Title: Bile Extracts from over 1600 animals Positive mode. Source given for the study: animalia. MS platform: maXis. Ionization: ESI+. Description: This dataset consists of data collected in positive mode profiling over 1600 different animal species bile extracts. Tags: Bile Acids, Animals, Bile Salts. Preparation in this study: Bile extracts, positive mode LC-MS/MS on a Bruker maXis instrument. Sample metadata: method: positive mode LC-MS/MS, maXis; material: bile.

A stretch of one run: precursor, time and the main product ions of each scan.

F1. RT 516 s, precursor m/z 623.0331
<Mz>125.989 216.921 226.948 331.948 393.971 413.981 415.977 455.986 475.992 477.986 540.008 541.005 558.023 623.030</Mz>
<int>96 104 211 154 240 226 186 212 248 438 954 123 253 1000</int>

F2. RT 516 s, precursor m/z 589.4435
<Mz>142.927 188.064 190.924 200.951 216.929 239.093 299.074 433.262 463.295 464.317 586.301 587.319 587.544 589.446</Mz>
<int>49 42 42 193 44 43 56 46 46 45 130 76 64 1000</int>

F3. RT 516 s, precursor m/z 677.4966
<Mz>184.063 184.078 198.870 200.949 216.914 217.129 329.980 352.905 632.155 674.185 675.123 675.193 675.513 677.495</Mz>
<int>60 71 53 243 97 43 43 48 62 62 54 171 82 1000</int>

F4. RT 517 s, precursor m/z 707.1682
<Mz>184.074 185.076 225.066 286.016 299.069 355.063 356.070 357.056 707.168</Mz>
<int>111 7 6 5 6 5 7 6 1000</int>

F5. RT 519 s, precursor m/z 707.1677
<Mz>184.072 223.061 225.045 299.058 300.057 355.066 356.069 357.068 707.168</Mz>
<int>31 5 5 6 7 7 6 11 1000</int>

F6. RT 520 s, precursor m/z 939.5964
<Mz>135.005 146.982 149.013 158.965 200.945 216.920 226.949 661.401 708.157 758.522 810.599 937.430 937.605 939.597</Mz>
<int>13 10 8 9 12 18 19 12 11 8 9 8 23 1000</int>

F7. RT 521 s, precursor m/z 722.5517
<Mz>174.957 184.072 185.075 200.929 200.947 206.892 216.921 226.953 539.525 542.467 543.490 560.509 666.475 722.553</Mz>
<int>12 95 14 15 21 16 23 11 13 18 17 11 23 1000</int>

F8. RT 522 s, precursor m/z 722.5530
<Mz>184.073 190.921 200.952 203.046 206.893 216.912 248.882 539.521 542.484 543.464 560.519 586.325 666.511 722.554</Mz>
<int>64 9 15 14 14 15 8 12 24 9 8 8 7 1000</int>

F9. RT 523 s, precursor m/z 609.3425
<Mz>135.006 156.186 200.950 206.889 208.873 216.925 218.921 255.231 283.256 284.256 301.130 607.310 607.382 609.341</Mz>
<int>77 41 389 41 45 53 96 45 398 43 43 79 45 1000</int>

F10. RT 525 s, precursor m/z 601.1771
<Mz>135.004 167.053 190.926 200.950 216.924 225.051 228.024 285.016 299.059 300.061 301.059 302.066 361.014 601.179</Mz>
<int>18 16 19 33 17 14 11 15 27 24 24 14 16 1000</int>

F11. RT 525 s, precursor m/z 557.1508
<Mz>158.964 184.889 216.922 217.919 218.049 218.913 225.074 226.956 241.066 299.059 301.063 554.219 555.368 557.145</Mz>
<int>252 90 186 49 64 61 55 239 55 51 53 56 82 1000</int>

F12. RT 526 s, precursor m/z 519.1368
<Mz>167.056 168.049 200.946 227.040 239.089 281.056 283.025 299.062 299.988 300.060 301.060 301.149 344.979 517.371</Mz>
<int>601 74 91 78 140 114 169 1000 77 193 110 111 184 90</int>

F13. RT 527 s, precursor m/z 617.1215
<Mz>135.004 158.962 206.890 208.892 216.923 218.922 226.913 226.953 231.973 301.061 338.208 539.990 615.402 617.115</Mz>
<int>35 44 57 62 180 45 32 144 35 42 31 33 33 1000</int>

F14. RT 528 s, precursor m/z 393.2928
<Mz>134.096 135.009 149.010 198.992 323.237 323.259 324.263 391.215</Mz>
<int>862 410 415 362 606 1000 537 500</int>

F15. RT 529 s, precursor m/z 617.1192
<Mz>135.007 158.964 206.890 216.922 218.924 225.028 226.042 226.932 226.955 299.920 300.068 301.069 355.069 617.121</Mz>
<int>18 32 30 90 43 18 20 31 28 18 34 18 23 1000</int>

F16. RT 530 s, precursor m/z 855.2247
<Mz>158.968 184.066 200.951 206.901 216.901 216.926 226.954 260.947 282.011 400.833 410.861 463.212 586.304 855.227</Mz>
<int>45 51 62 27 45 43 89 25 28 45 29 25 34 1000</int>

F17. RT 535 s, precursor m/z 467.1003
<Mz>95.016 149.017 158.963 171.011 185.114 188.999 206.901 215.067 218.918 329.167 343.885 464.417 465.251 467.097</Mz>
<int>26 24 36 26 34 42 38 23 27 43 29 28 28 1000</int>

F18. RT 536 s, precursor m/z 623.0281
<Mz>216.917 226.953 289.942 331.949 351.957 393.965 413.969 415.962 455.982 475.993 477.988 540.005 558.018 623.032</Mz>
<int>134 220 113 126 134 254 154 176 186 254 488 975 346 1000</int>

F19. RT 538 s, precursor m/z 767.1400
<Mz>158.961 176.065 184.080 216.920 218.919 226.951 232.906 241.081 337.271 623.504 765.017 765.173 765.538 767.147</Mz>
<int>52 54 75 127 60 135 69 70 65 58 55 444 58 1000</int>

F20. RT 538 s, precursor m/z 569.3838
<Mz>138.910 158.952 176.065 216.108 216.921 226.947 257.092 258.918 313.327 401.193 409.282 440.280 569.390</Mz>
<int>35 106 40 36 63 124 36 37 52 92 36 35 1000</int>

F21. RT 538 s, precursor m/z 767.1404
<Mz>105.074 158.966 200.948 216.923 218.920 226.952 244.978 264.853 337.274 569.372 570.380 623.477 765.158 767.137</Mz>
<int>91 108 108 255 203 544 99 110 100 95 95 112 500 1000</int>

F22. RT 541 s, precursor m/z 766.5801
<Mz>131.085 158.965 175.030 184.074 200.955 216.925 218.918 226.948 362.882 555.210 623.504 627.529 764.139 766.576</Mz>
<int>61 131 39 56 41 127 42 51 37 41 55 39 38 1000</int>

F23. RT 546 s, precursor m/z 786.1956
<Mz>125.003 158.959 164.006 184.074 200.952 216.923 218.922 226.947 310.924 782.192 783.018 783.193 784.183 784.532</Mz>
<int>85 69 79 959 99 127 68 202 79 321 99 1000 874 63</int>

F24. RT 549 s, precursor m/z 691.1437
<Mz>158.963 200.955 216.927 218.917 223.990 226.919 226.950 234.948 352.897 357.071 362.928 689.173 689.506 691.144</Mz>
<int>194 58 168 85 31 74 299 41 139 45 35 237 36 1000</int>

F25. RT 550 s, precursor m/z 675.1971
<Mz>200.953 206.894 216.924 218.920 225.052 226.944 287.000 299.059 300.066 336.921 355.069 357.064 358.068 675.195</Mz>
<int>50 16 42 27 14 22 19 22 14 14 24 42 17 1000</int>

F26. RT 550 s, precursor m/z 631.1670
<Mz>107.969 176.068 184.985 206.887 216.921 218.922 226.955 299.126 384.831 459.276 585.523 586.545 629.422 631.165</Mz>
<int>59 48 34 56 170 39 142 43 40 39 59 37 38 1000</int>

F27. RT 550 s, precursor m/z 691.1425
<Mz>158.963 216.921 218.920 225.051 226.952 299.053 300.061 301.064 352.900 357.022 360.018 689.101 689.179 691.135</Mz>
<int>69 127 30 33 90 23 43 21 20 19 29 27 94 1000</int>

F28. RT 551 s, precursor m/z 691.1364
<Mz>158.961 200.953 216.920 218.917 223.062 225.043 226.952 299.061 300.058 301.062 356.073 357.062 689.185 691.135</Mz>
<int>21 15 50 23 27 23 61 24 17 21 18 36 19 1000</int>

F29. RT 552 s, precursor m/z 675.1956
<Mz>134.993 149.021 158.962 198.860 200.953 206.894 216.923 218.916 223.059 226.952 264.847 336.908 355.067 675.196</Mz>
<int>61 89 137 79 392 134 408 193 93 315 70 88 64 1000</int>

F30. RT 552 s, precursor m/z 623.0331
<Mz>216.925 226.948 331.958 353.954 393.955 393.977 415.971 455.994 475.990 477.993 540.002 541.017 558.023 623.037</Mz>
<int>324 294 117 125 160 191 247 184 296 256 1000 125 245 907</int>

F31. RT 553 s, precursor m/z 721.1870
<Mz>158.963 190.928 200.952 216.919 218.920 226.932 226.952 260.952 264.837 352.908 357.052 361.029 719.216 721.186</Mz>
<int>106 91 93 153 76 103 100 62 98 62 61 76 113 1000</int>

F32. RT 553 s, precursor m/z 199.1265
<Mz>123.037 141.045 153.050 153.084 154.059 155.030 169.045 169.076 170.027 173.028 181.112 182.118 186.121</Mz>
<int>138 55 122 150 73 56 57 255 75 93 1000 79 97</int>

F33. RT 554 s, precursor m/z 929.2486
<Mz>200.956 216.927 218.922 225.049 226.924 336.926 352.900 384.858 402.830 675.202 813.623 927.137 927.190 929.242</Mz>
<int>22 92 33 21 25 27 33 23 41 29 33 24 31 1000</int>

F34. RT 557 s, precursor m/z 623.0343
<Mz>158.964 226.949 331.950 351.961 393.971 413.972 415.979 455.981 457.985 475.999 477.988 540.012 558.009 623.035</Mz>
<int>141 147 142 152 286 244 217 266 160 157 438 995 348 1000</int>

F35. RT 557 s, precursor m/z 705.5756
<Mz>135.120 140.970 158.963 171.039 184.068 208.895 226.954 337.228 338.192 338.234 703.392 703.428 703.574 705.579</Mz>
<int>51 54 128 51 59 52 291 1000 54 356 77 71 65 804</int>

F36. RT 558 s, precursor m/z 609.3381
<Mz>200.895 200.951 206.890 216.911 218.919 226.949 255.228 270.981 283.239 283.261 336.931 341.206 607.329 609.332</Mz>
<int>35 206 79 36 58 72 39 33 84 90 35 31 61 1000</int>

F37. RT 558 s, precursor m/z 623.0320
<Mz>158.963 216.922 226.950 331.954 393.971 415.976 455.994 475.988 477.989 540.003 541.015 557.990 558.019 623.031</Mz>
<int>302 549 485 176 242 166 224 256 422 927 174 198 269 1000</int>

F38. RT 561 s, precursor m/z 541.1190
<Mz>167.056 200.952 299.062 301.059 541.118</Mz>
<int>5 9 11 18 1000</int>

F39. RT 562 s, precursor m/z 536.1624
<Mz>149.046 167.055 168.054 223.062 225.041 239.093 281.049 299.060 300.062 301.059 344.974 359.026 415.036 416.035</Mz>
<int>80 457 61 59 109 117 108 1000 250 151 162 66 86 57</int>

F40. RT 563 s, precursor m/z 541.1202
<Mz>167.059 299.055 300.061 301.061 541.120</Mz>
<int>7 7 7 14 1000</int>

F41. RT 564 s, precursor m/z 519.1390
<Mz>167.054 239.086 264.266 283.035 299.003 299.061 300.029 300.065 301.054 302.057 344.973 345.968 346.976 415.043</Mz>
<int>529 105 102 103 81 1000 108 314 136 78 270 81 111 101</int>

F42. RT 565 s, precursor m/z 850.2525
<Mz>167.057 223.064 226.950 285.002 299.059 300.063 355.068 356.067 359.032 371.097 372.104 373.083 429.094 560.501</Mz>
<int>226 350 188 168 419 185 1000 297 319 303 194 255 215 188</int>

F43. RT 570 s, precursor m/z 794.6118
<Mz>135.001 158.966 175.031 176.065 181.051 200.954 206.885 208.885 216.923 226.949 260.924 270.958 270.984 794.613</Mz>
<int>72 45 45 53 38 49 50 73 210 223 63 64 40 1000</int>

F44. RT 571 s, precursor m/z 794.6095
<Mz>200.943 208.885 216.924 226.950 260.937 264.854 270.966 294.931 384.849 385.171 400.795 617.512 619.527 794.600</Mz>
<int>73 72 394 276 115 78 80 63 72 61 77 142 66 1000</int>

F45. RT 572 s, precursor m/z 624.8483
<Mz>158.964 216.920 218.917 226.952 289.938 413.980 455.989 475.997 477.990 540.005 558.014 621.891 622.024 623.030</Mz>
<int>134 156 76 194 60 64 72 75 73 158 96 57 1000 219</int>

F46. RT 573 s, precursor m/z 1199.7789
<Mz>219.169 226.947 294.943 418.181 420.893 452.898 462.802 538.806 563.222 588.787 731.419 1197.676 1197.733 1199.785</Mz>
<int>36 77 32 26 47 26 41 30 30 26 27 25 33 1000</int>

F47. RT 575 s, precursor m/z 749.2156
<Mz>216.927 218.922 226.951 299.055 301.053 355.068 356.065 357.071 359.029 360.028 361.022 429.084 431.090 749.216</Mz>
<int>52 21 53 23 17 22 23 26 24 29 31 16 17 1000</int>

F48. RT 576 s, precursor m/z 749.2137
<Mz>208.887 216.922 218.917 223.054 225.046 226.951 287.000 301.052 352.888 356.074 357.035 359.037 360.031 749.214</Mz>
<int>25 200 27 20 24 111 18 22 35 35 24 20 21 1000</int>

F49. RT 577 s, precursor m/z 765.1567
<Mz>158.963 206.905 216.922 218.919 225.049 226.947 270.979 284.917 285.002 356.073 357.073 562.510 763.185 765.160</Mz>
<int>103 43 161 68 43 207 42 44 39 49 74 48 157 1000</int>

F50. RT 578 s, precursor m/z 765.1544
<Mz>158.966 216.923 218.917 223.066 225.055 226.049 226.952 299.063 301.059 356.071 357.068 359.035 763.200 765.155</Mz>
<int>22 57 47 30 20 22 120 25 21 37 23 24 81 1000</int>

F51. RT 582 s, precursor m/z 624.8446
<Mz>158.962 216.923 218.916 226.951 352.899 393.959 413.913 455.986 475.982 477.981 540.000 558.016 622.025 623.027</Mz>
<int>171 289 85 367 65 65 52 61 51 79 208 59 1000 213</int>

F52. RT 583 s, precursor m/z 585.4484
<Mz>135.002 175.031 176.064 190.969 200.953 206.903 208.885 216.897 216.918 256.962 283.260 315.194 529.384 585.449</Mz>
<int>141 55 106 51 151 70 59 53 141 53 50 59 99 1000</int>

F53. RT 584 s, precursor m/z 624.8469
<Mz>158.964 216.923 218.920 226.916 226.951 455.978 477.977 539.999 541.009 558.023 621.898 622.031 622.943 623.038</Mz>
<int>236 244 103 42 373 60 42 155 39 57 72 1000 46 161</int>

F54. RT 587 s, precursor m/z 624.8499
<Mz>158.966 216.922 218.922 226.951 352.897 393.971 415.977 475.984 477.984 540.003 621.902 622.029 622.974 623.029</Mz>
<int>321 429 146 440 51 50 60 87 68 149 58 1000 68 169</int>

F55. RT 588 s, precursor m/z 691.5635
<Mz>158.934 158.961 216.919 218.913 226.949 227.960 294.937 323.217 324.219 325.232 352.890 362.925 689.459 691.559</Mz>
<int>33 159 317 49 315 31 58 1000 186 41 45 34 32 344</int>

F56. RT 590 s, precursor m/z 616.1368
<Mz>167.054 239.094 240.096 241.092 285.007 287.005 299.060 300.061 301.056 356.068 357.066 358.064 359.066 616.136</Mz>
<int>71 80 60 104 63 68 54 60 108 89 167 103 77 1000</int>

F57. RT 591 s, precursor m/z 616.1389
<Mz>167.053 239.093 240.092 241.090 286.009 287.002 299.059 300.058 301.059 302.061 356.068 357.065 358.066 616.136</Mz>
<int>88 81 68 103 62 75 59 58 88 51 87 126 143 1000</int>

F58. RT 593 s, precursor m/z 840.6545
<Mz>158.964 175.022 176.072 206.897 216.927 226.953 227.952 228.957 238.950 294.925 362.913 430.892 839.154 840.654</Mz>
<int>59 22 23 24 87 289 24 22 31 22 90 46 30 1000</int>

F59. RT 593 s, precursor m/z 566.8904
<Mz>134.996 158.962 162.013 170.933 176.069 226.950 230.002 255.941 300.132</Mz>
<int>53 823 47 49 130 1000 49 52 51</int>

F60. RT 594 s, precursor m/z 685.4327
<Mz>685.166 685.433</Mz>
<int>8 1000</int>

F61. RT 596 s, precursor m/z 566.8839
<Mz>158.964 176.069 177.072 216.925 226.913 226.949 252.268 253.267 264.261 265.245 265.278 282.257 284.262 294.940</Mz>
<int>1000 113 63 83 138 964 92 59 507 76 161 94 68 83</int>

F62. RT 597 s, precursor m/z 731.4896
<Mz>206.886 216.914 226.949 237.081 256.975 266.847 495.251 665.507 685.419 686.439 687.330 687.444 688.369 688.452</Mz>
<int>70 119 109 102 63 103 65 60 105 667 160 1000 60 313</int>

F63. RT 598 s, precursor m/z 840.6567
<Mz>158.966 176.062 216.916 218.916 226.895 226.952 264.271 294.936 298.020 362.932 430.910 588.522 838.660 840.645</Mz>
<int>180 87 81 77 88 693 86 127 78 196 76 101 79 1000</int>

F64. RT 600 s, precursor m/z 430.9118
<Mz>109.093 127.072 158.940 158.963 161.024 162.058 176.067 226.951 229.070 428.417</Mz>
<int>52 55 224 1000 88 127 96 653 55 62</int>

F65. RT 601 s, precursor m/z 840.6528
<Mz>134.994 207.017 218.891 218.926 226.949 294.934 362.888 362.920 430.920 431.916 432.813 838.995 839.040 840.652</Mz>
<int>46 46 51 56 1000 135 64 175 45 51 52 54 99 667</int>

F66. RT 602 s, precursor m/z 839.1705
<Mz>176.062 216.922 218.921 226.947 241.065 260.953 294.941 300.064 355.065 357.069 359.026 362.920 430.908 839.172</Mz>
<int>62 142 65 896 62 62 153 66 117 68 86 214 154 1000</int>

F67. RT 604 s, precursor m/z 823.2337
<Mz>135.002 216.924 218.917 226.953 239.103 264.267 282.282 299.064 301.061 356.067 357.062 360.027 691.520 823.235</Mz>
<int>28 60 32 58 28 71 32 35 33 27 40 42 30 1000</int>

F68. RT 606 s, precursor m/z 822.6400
<Mz>216.924 226.948 239.094 264.254 264.274 284.912 300.060 355.065 356.056 359.022 484.319 642.572 691.518 822.641</Mz>
<int>17 25 8 16 15 12 9 11 8 14 15 10 10 1000</int>

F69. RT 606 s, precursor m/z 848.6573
<Mz>134.995 158.947 185.108 216.928 226.952 239.088 256.936 276.132 294.929 391.975 478.961 685.412 845.142 848.654</Mz>
<int>28 20 23 27 79 28 19 21 20 20 21 29 20 1000</int>

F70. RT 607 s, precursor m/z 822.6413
<Mz>158.965 216.918 218.918 226.951 264.245 299.051 356.070 357.072 484.295 484.322 642.533 691.514 822.641</Mz>
<int>7 7 7 14 8 6 9 5 8 8 5 6 1000</int>

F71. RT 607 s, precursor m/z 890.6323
<Mz>226.952 822.424 822.641 823.495 823.642 824.568 824.643 825.652 844.634 845.638</Mz>
<int>36 33 1000 44 491 32 134 38 25 23</int>

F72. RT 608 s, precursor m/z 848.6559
<Mz>216.923 226.944 248.032 264.928 267.112 270.974 290.126 374.917 427.156 484.318 783.658 846.694 848.656</Mz>
<int>57 56 24 25 25 35 27 28 26 26 26 28 1000</int>

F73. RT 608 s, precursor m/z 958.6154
<Mz>216.917 226.954 270.972 430.903 822.351 822.641 823.645 824.517 824.644 825.609</Mz>
<int>37 32 24 22 39 1000 476 29 159 26</int>

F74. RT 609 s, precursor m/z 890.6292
<Mz>218.921 226.948 822.413 822.476 822.640 823.646 824.655 825.599 845.612</Mz>
<int>21 27 24 58 1000 496 154 30 26</int>

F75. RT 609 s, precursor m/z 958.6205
<Mz>158.968 216.923 226.950 311.283 353.972 822.640 823.245 823.470 823.646 824.650 825.634 845.659</Mz>
<int>29 83 71 23 20 1000 38 40 617 127 42 23</int>

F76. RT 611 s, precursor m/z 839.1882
<Mz>158.961 226.894 226.950 228.948 270.930 294.941 356.061 362.926 430.904 632.544 835.608 837.063 837.208 837.544</Mz>
<int>232 69 1000 52 50 73 67 191 213 70 55 51 219 56</int>

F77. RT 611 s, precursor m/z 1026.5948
<Mz>135.005 216.920 226.951 270.973 362.930 410.854 412.854 420.881 822.646 823.650 824.664 844.616 845.573 845.629</Mz>
<int>86 75 223 97 89 81 81 131 1000 582 186 212 94 153</int>

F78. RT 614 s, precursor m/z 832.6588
<Mz>158.962 163.026 167.052 216.922 218.914 226.951 303.995 314.904 339.028 352.887 354.899 652.609 829.253 832.658</Mz>
<int>114 44 38 80 58 342 40 44 38 56 43 73 41 1000</int>

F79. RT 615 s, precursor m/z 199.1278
<Mz>96.074 97.073 153.053 153.083 169.040 169.075 170.092 171.070 181.113 182.113 183.090</Mz>
<int>44 96 58 146 48 161 48 61 1000 58 47</int>

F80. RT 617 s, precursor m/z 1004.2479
<Mz>158.965 223.064 226.950 299.060 355.067 356.061 357.066 359.023 360.026 362.032 371.094 374.093 430.084 1004.245</Mz>
<int>22 20 111 40 72 39 49 34 33 19 23 27 22 1000</int>

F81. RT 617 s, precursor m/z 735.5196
<Mz>158.963 226.940 269.941 326.027 349.191 667.441 667.529 668.392 668.531 669.531 670.521 670.553 692.418 733.541</Mz>
<int>100 90 41 38 51 161 1000 37 408 94 37 38 51 36</int>

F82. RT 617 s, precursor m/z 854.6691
<Mz>188.035 216.925 226.948 243.940 312.039 362.938 388.954 502.331 854.674</Mz>
<int>32 45 102 36 36 44 53 37 1000</int>

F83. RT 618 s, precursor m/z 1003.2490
<Mz>223.065 226.951 299.062 355.065 356.071 357.068 359.026 360.028 361.026 371.099 372.101 373.095 430.086 1003.249</Mz>
<int>34 69 68 132 77 49 68 45 43 38 33 37 27 1000</int>

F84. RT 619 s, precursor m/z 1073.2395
<Mz>226.953 467.090 507.092 508.093 541.121 542.111 543.120 615.125 616.147 1003.247 1004.265 1005.247 1006.207 1006.248</Mz>
<int>701 219 297 224 1000 407 529 278 229 568 417 433 221 291</int>

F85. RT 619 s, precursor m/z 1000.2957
<Mz>158.961 223.062 226.952 239.091 299.063 300.060 355.071 356.064 357.053 359.029 371.105 372.103 429.087 430.089</Mz>
<int>234 254 1000 170 507 219 890 178 168 374 190 159 234 162</int>

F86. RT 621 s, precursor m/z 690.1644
<Mz>167.057 216.923 225.040 226.950 239.092 240.093 356.061 357.071 358.067 359.031 360.018 361.025 362.023 690.155</Mz>
<int>91 111 146 144 108 120 76 68 68 99 137 250 153 1000</int>

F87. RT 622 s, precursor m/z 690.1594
<Mz>167.053 216.923 225.041 226.953 240.089 241.092 358.064 359.031 360.028 361.024 362.020 431.084 618.507 690.160</Mz>
<int>125 148 93 213 108 144 95 221 150 236 195 87 92 1000</int>

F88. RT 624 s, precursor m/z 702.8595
<Mz>132.979 158.927 158.962 226.951 227.949 228.958 294.945 310.990 362.920 365.015 430.922 564.487 583.460 700.522</Mz>
<int>22 25 264 1000 28 32 52 21 107 22 28 22 24 24</int>

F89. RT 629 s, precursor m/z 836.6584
<Mz>158.970 176.065 216.922 226.952 264.276 294.894 294.932 323.147 362.925 430.910 618.513 635.816 704.625 836.655</Mz>
<int>28 32 25 398 20 19 54 19 152 67 28 18 39 1000</int>

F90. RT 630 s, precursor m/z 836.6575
<Mz>158.963 216.924 226.877 226.953 227.962 294.908 294.943 362.922 430.867 430.907 498.892 704.513 834.668 836.659</Mz>
<int>32 32 16 337 18 19 23 78 18 45 15 16 17 1000</int>

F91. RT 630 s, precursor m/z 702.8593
<Mz>158.965 162.050 226.899 226.951 227.953 294.873 294.936 302.143 335.221 362.931 635.568 701.351</Mz>
<int>332 33 70 1000 54 27 60 36 26 107 25 26</int>
